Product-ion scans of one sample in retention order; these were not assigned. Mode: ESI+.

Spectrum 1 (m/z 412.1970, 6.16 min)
# m/z (Th);norm. int.
377.160;100.0
89.060;56.9
395.172;52.8
359.149;45.9
331.154;45.8
349.165;44.8
363.144;41.3
317.139;37.0
99.044;35.8
133.086;32.1
345.133;31.8
201.112;31.5
271.133;30.2
299.128;28.1
285.149;25.0
303.159;24.7
335.150;22.3
313.144;21.6
239.148;20.9
229.123;20.6
359.187;20.2
412.199;18.7
257.118;18.5
289.143;18.2
377.203;17.6
327.123;16.5
243.139;15.3
215.107;15.1
275.128;14.9
285.113;14.7
331.191;14.2
395.132;13.6
303.123;13.2
253.122;13.1
197.097;12.6
243.102;12.5

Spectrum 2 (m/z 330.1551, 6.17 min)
# m/z (Th);norm. int.
210.113;100.0
128.034;72.8
288.144;38.3
242.139;28.6
256.118;12.7
156.029;10.9
83.086;10.2
135.081;9.0
238.108;7.3
102.092;7.1
295.154;6.3
111.008;4.2
100.112;4.2
84.081;4.0
277.143;3.5
281.107;3.3
281.138;3.3
217.123;3.3
258.111;3.2
267.142;3.2
295.117;3.1
313.164;3.0
170.045;2.7
252.123;2.6
235.097;2.4
235.133;2.3
263.128;2.2
171.029;2.2
253.108;2.1
139.003;2.1
249.112;2.1
133.102;2.0
245.118;2.0

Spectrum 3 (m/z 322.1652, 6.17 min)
# m/z (Th);norm. int.
305.138;100.0
287.128;34.9
241.123;22.5
259.133;18.5
223.113;17.8
322.166;15.1
213.128;11.6
195.117;10.8
197.133;9.6
105.070;8.0
151.076;7.9
147.044;7.2
269.118;6.9
231.138;6.9
149.060;5.6
119.049;5.6
109.065;5.4
93.070;5.2
155.086;4.6
143.086;4.4
304.158;4.2
121.065;4.1
155.071;3.9
225.129;3.8
185.133;3.5
290.139;3.1
290.102;3.0
167.071;2.9
171.080;2.7
159.081;2.7
81.070;2.6
157.102;2.5
171.117;2.5
199.112;2.2
137.060;2.2
107.086;2.1

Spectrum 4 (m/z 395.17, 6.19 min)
# m/z (Th);norm. int.
395.170;100.0
331.155;45.1
377.160;43.7
271.133;41.4
359.149;38.3
363.145;38.2
317.139;37.7
299.128;37.1
257.116;35.9
285.149;34.9
313.143;34.4
229.123;32.0
109.065;31.2
215.107;30.8
303.160;30.3
253.123;29.2
157.102;27.5
289.144;26.7
203.106;26.6
119.085;26.5
187.112;26.4
209.081;26.0
199.112;26.0
349.165;25.5
243.138;25.3
327.122;25.3
303.124;25.1
211.113;25.0
183.117;24.8
225.129;24.6
185.133;24.4
217.123;24.3
185.096;24.1
345.135;24.0
173.096;24.0
213.127;23.9

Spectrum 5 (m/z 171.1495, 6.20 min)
# m/z (Th);norm. int.
171.149;100.0
89.071;71.5
83.086;16.1
111.081;1.7

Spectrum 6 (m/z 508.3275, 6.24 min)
# m/z (Th);norm. int.
508.330;100.0
490.317;51.8
110.097;49.3
472.307;13.8
434.327;10.7
89.060;7.0
416.317;4.2
93.070;4.1
133.086;3.9
81.070;3.5
109.065;2.9
107.086;2.7
455.211;2.7
447.353;2.7
135.081;2.6
491.196;2.4
133.102;2.4
95.086;2.3
454.296;2.0
95.049;2.0
159.118;1.9
91.054;1.7
473.174;1.5
133.065;1.2
151.076;1.1
119.086;1.1
427.175;1.1
109.102;1.1
147.082;1.1
149.097;1.1

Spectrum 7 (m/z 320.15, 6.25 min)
# m/z (Th);norm. int.
303.123;100.0
285.112;78.2
239.108;73.7
257.118;49.2
320.151;48.8
163.039;41.5
147.044;40.2
211.113;12.0
267.102;11.0
302.141;10.4
253.107;10.0
165.055;9.4
213.129;8.9
241.122;8.4
271.119;8.3
223.113;8.2
288.125;7.6
213.092;7.5
193.086;7.4
225.112;7.4
81.070;7.1
224.084;7.1
165.092;7.0
157.014;6.9
149.060;6.8
221.097;6.7
109.065;6.4
302.178;6.3
95.049;6.1
260.130;6.0
133.065;6.0
183.102;6.0
107.086;6.0
243.124;5.9
123.081;5.7
207.103;5.1

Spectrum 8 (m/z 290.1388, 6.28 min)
# m/z (Th);norm. int.
209.096;100.0
273.112;88.0
255.102;46.0
227.107;31.0
211.112;25.8
183.117;10.9
133.028;10.2
135.044;8.9
290.139;5.4
194.073;3.7
141.070;2.8
237.091;2.6
258.113;2.5
181.101;2.3
193.101;2.0

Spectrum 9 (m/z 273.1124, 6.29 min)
# m/z (Th);norm. int.
209.097;100.0
273.112;24.0
227.107;23.0
211.112;18.2
255.102;16.3
133.029;13.7
135.044;12.2
183.117;11.9
194.073;9.0
141.070;5.4
223.097;3.7
181.102;3.6
163.076;3.2
193.101;3.1
195.102;3.0
237.091;3.0
183.081;2.7
159.044;2.5
135.080;2.2

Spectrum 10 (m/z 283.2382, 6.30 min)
# m/z (Th);norm. int.
283.238;100.0
205.123;7.9
265.144;6.5
177.092;6.2
251.128;5.8
187.112;5.6
145.102;5.5
133.101;5.1
107.086;5.0
191.107;5.0
219.138;5.0
119.086;5.0
223.132;5.0
233.117;4.8
163.076;4.6
205.087;4.4
159.117;4.4
123.081;4.3
163.112;4.2
93.070;4.2
191.071;4.0
109.065;4.0
219.102;3.9
99.044;3.8
81.070;3.8
149.097;3.7
95.086;3.4
247.133;3.4
135.081;3.4
175.112;3.2
121.065;3.1
159.081;3.1
147.081;3.0
173.096;3.0
125.096;3.0
121.101;3.0

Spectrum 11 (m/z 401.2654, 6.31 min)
# m/z (Th);norm. int.
242.176;100.0
114.092;78.5
210.149;70.2
369.239;36.1
401.265;31.2
100.112;22.1
182.154;18.0
337.213;16.9
111.044;13.6
146.118;13.4
259.202;13.3
228.160;11.3
129.091;9.5
128.071;7.5
341.120;6.5
227.176;6.1
241.191;4.8
97.065;4.4
115.075;4.0
143.070;3.4
140.071;3.3
96.081;3.3
83.049;3.1
366.163;3.0
83.086;2.5
352.147;2.2
147.117;2.2
209.165;2.1
119.086;2.0
107.086;2.0
109.065;2.0
157.101;2.0

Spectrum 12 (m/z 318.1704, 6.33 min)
# m/z (Th);norm. int.
251.165;100.0
233.154;33.4
318.171;28.9
151.112;22.7
175.112;18.8
123.081;18.2
169.122;17.6
125.096;16.2
99.044;15.6
135.081;13.8
133.101;12.5
109.065;11.3
215.144;11.2
173.133;8.7
93.070;8.6
191.143;8.2
241.108;7.6
269.139;7.4
95.086;7.4
95.049;7.3
85.065;6.9
105.070;6.9
269.102;6.7
97.065;6.6
251.128;6.6
149.096;6.5
255.123;6.4
107.086;6.3
205.122;6.2
283.154;6.2
223.097;6.2
113.060;6.2
204.175;6.1
223.133;6.1
193.122;6.0
283.117;5.9

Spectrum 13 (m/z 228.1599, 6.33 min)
# m/z (Th);norm. int.
196.133;100.0
114.055;88.8
129.055;25.6
228.159;21.1
101.060;20.0
83.086;17.4
86.060;16.1
100.112;15.2
168.138;5.9
186.081;3.9
96.044;2.2

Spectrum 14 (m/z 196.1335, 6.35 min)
# m/z (Th);norm. int.
114.055;100.0
196.133;62.0
86.060;40.9
83.086;28.4
178.123;28.1
168.139;17.8
136.076;10.0
96.044;4.9
186.992;4.5
122.061;4.3
113.964;4.2
136.084;2.7

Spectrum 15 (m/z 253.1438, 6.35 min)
# m/z (Th);norm. int.
253.144;100.0
189.128;48.4
175.112;10.1
207.138;5.2
165.128;4.7
147.117;2.6
133.101;2.1
235.133;1.8
193.123;1.8
135.081;1.4
163.112;1.2
157.102;1.0
105.070;1.0

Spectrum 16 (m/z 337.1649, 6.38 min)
# m/z (Th);norm. int.
337.163;100.0
319.154;44.4
259.133;36.2
273.149;31.4
231.139;27.1
301.143;26.8
291.159;24.0
157.101;23.1
213.128;23.0
171.117;21.3
203.107;19.8
277.143;19.7
217.122;19.4
245.117;19.4
241.122;19.0
231.102;18.2
287.128;17.9
145.101;17.6
255.139;17.5
131.086;17.5
173.096;17.4
135.081;17.1
199.112;16.9
245.154;16.9
185.132;16.7
189.091;16.0
175.112;15.9
159.081;15.7
159.117;15.6
93.070;15.4
101.060;15.2
109.065;14.8
133.101;14.7
119.086;14.6
189.128;14.6
173.133;14.4

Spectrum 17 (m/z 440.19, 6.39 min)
# m/z (Th);norm. int.
405.148;100.0
405.200;87.2
423.158;86.0
377.158;79.1
345.134;78.2
387.184;78.0
359.150;68.0
359.185;67.9
391.134;60.9
341.176;60.5
363.142;50.8
327.160;50.5
327.123;50.2
387.136;48.7
369.169;47.6
345.171;46.6
299.128;46.0
440.191;45.1
373.170;43.8
373.125;41.1
267.102;39.3
299.164;39.3
423.207;37.4
151.076;37.0
285.113;36.7
271.133;36.5
285.149;35.7
257.117;34.6
199.112;34.5
331.118;33.3
241.123;32.3
281.154;32.0
313.143;31.5
303.122;31.2
391.177;30.1
377.199;30.0

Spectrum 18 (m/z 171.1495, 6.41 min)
# m/z (Th);norm. int.
171.149;100.0
89.071;68.5
83.086;12.1
93.070;1.7
111.081;1.6

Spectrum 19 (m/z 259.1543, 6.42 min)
# m/z (Th);norm. int.
125.096;100.0
97.101;68.5
259.155;48.3
203.128;44.6
189.113;40.7
107.086;27.5
135.081;22.9
153.091;16.2
171.102;15.8
83.086;14.7
158.075;12.3
93.070;11.4
88.022;10.4
79.054;8.7
81.070;7.4
129.018;6.9
111.081;6.6
157.123;6.6
191.107;5.8
121.065;5.7
149.096;5.6
185.133;5.1
163.112;5.1
177.091;4.7
149.061;4.5
109.101;4.4
167.071;4.4
171.117;4.2
121.101;4.1
185.118;4.1
113.060;4.1
209.117;4.0
157.102;3.8
199.112;3.7
145.102;3.6
114.063;3.5

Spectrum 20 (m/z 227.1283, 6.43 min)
# m/z (Th);norm. int.
137.133;100.0
227.128;38.4
95.086;24.8
81.070;18.9
100.112;15.5
163.112;14.8
209.118;9.2
181.122;8.8
167.107;8.4
149.096;7.9
107.086;7.5
135.081;7.0
195.102;6.9
121.101;6.2
93.070;5.1
109.101;4.7
167.071;4.6
209.168;4.4
135.117;4.3
125.096;4.3
177.091;3.9
121.065;3.9
153.091;3.7
191.107;3.4
95.049;3.3
145.102;3.2
199.076;3.2
209.097;3.1
125.060;2.8
163.076;2.8
109.065;2.6
123.081;2.6
135.044;2.6
139.076;2.5
79.055;2.3
153.055;2.2

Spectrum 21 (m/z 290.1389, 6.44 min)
# m/z (Th);norm. int.
209.096;100.0
273.112;72.9
255.102;54.3
227.107;35.0
211.112;29.8
183.117;13.5
135.044;7.7
133.029;7.2
290.139;5.9
237.091;4.4
194.073;3.6
141.070;3.0
181.101;2.6
193.102;2.6
183.081;2.5

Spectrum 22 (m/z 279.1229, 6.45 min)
# m/z (Th);norm. int.
165.055;100.0
279.122;31.9
121.029;16.8
121.065;6.2
261.112;5.1
173.096;4.6
233.118;4.1
219.101;3.8
261.148;3.7
219.137;3.3
97.065;3.3
145.101;2.9
113.060;2.9
201.092;2.8
95.049;2.5
187.112;2.4
159.081;2.4
141.055;2.4
205.122;2.3
149.024;2.3
235.132;2.3
159.117;2.2
243.139;2.2
201.127;2.1
247.096;2.1
173.133;2.1
191.107;2.0

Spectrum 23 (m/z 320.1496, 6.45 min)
# m/z (Th);norm. int.
239.107;100.0
285.112;58.3
303.123;26.3
147.044;26.0
267.102;15.0
163.039;11.9
223.112;9.8
257.118;6.4
165.055;4.4
221.098;4.1
320.151;3.3
211.113;2.0

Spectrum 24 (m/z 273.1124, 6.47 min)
# m/z (Th);norm. int.
209.097;100.0
227.107;23.3
211.112;22.1
255.102;16.1
183.117;13.1
273.113;12.9
133.029;12.7
135.044;11.9
194.073;10.8
199.080;10.3
141.070;5.7
181.102;4.6
198.077;4.5
237.091;4.5
174.022;3.8
193.101;3.6
183.081;3.6
135.081;2.7
163.076;2.7
155.086;2.7
223.098;2.4
81.070;2.3
195.102;2.2
107.086;2.2

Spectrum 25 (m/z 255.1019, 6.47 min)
# m/z (Th);norm. int.
209.097;100.0
194.073;19.6
195.102;15.7
133.029;14.4
211.112;14.2
135.044;11.7
135.081;11.6
255.100;11.2
173.085;10.3
177.091;9.8
181.086;8.6
107.086;7.9
181.102;7.4
163.076;7.3
149.096;6.8
223.096;6.7
193.101;6.6
179.107;6.4
81.070;6.2
227.107;6.2
183.117;5.9
135.117;5.5
237.112;5.4
141.070;5.4
121.102;5.2
93.070;5.1
205.123;5.1
205.086;5.1
237.150;4.7
163.112;4.6
237.091;4.6
121.065;4.5
133.101;4.5
131.086;4.4
177.128;4.4
183.081;4.3

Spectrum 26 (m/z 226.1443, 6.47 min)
# m/z (Th);norm. int.
194.118;100.0
112.039;78.7
127.039;51.4
226.144;29.6
99.044;11.4
83.086;11.0
84.045;8.9
144.066;8.4
100.112;5.9
130.050;2.4

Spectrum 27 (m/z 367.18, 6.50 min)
# m/z (Th);norm. int.
99.044;100.0
349.165;70.5
303.159;63.1
243.138;60.6
271.133;56.3
331.154;53.3
289.144;51.3
145.101;49.0
171.117;48.8
229.122;48.3
109.065;47.8
317.140;44.6
229.087;44.1
261.148;42.9
119.086;42.5
107.085;42.3
187.112;41.9
201.092;41.4
165.055;41.2
201.128;41.2
215.108;40.6
173.096;40.0
321.170;40.0
133.101;39.4
350.166;38.9
93.070;38.6
307.154;38.2
159.081;38.0
95.049;38.0
157.102;37.8
225.128;37.7
81.070;37.6
161.096;37.4
135.081;37.0
257.155;36.7
243.101;36.2

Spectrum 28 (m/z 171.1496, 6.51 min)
# m/z (Th);norm. int.
171.149;100.0
89.071;65.4
83.086;11.3
111.081;2.0

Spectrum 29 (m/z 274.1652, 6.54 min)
# m/z (Th);norm. int.
242.139;100.0
90.055;71.7
203.128;26.1
125.096;22.5
97.101;14.1
107.086;11.3
225.113;9.6
135.081;8.8
153.091;7.4
207.102;6.7
182.118;6.4
179.107;5.4
214.145;5.2
158.118;4.6
224.129;4.5
83.086;4.5
161.133;4.2
165.091;4.1
256.209;3.8
184.134;3.4
257.139;3.4
161.096;3.3
239.128;3.3
119.086;3.2
133.102;3.2
93.070;3.1
197.117;3.1
207.138;3.0
81.070;2.9
95.086;2.9
79.054;2.8
185.117;2.8
224.165;2.7
137.096;2.5
239.165;2.3
109.101;2.3

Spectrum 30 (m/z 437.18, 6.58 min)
# m/z (Th);norm. int.
437.179;100.0
313.143;25.8
341.140;23.1
419.170;22.9
144.066;22.4
89.060;21.2
215.107;21.2
405.156;20.7
159.117;19.5
281.152;19.4
253.123;19.3
199.112;19.2
99.044;18.7
131.086;18.6
177.092;17.8
241.123;17.8
183.117;17.6
401.198;17.5
189.092;17.4
145.102;17.2
107.086;17.2
285.149;17.0
377.160;17.0
271.133;17.0
135.081;16.6
149.096;16.4
97.065;16.2
227.107;16.2
161.097;16.0
229.123;15.6
195.117;15.4
119.086;15.3
79.055;15.2
123.080;15.2
327.124;15.1
95.086;15.1

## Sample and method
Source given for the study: environmental samples
MS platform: Q Exactive
Sample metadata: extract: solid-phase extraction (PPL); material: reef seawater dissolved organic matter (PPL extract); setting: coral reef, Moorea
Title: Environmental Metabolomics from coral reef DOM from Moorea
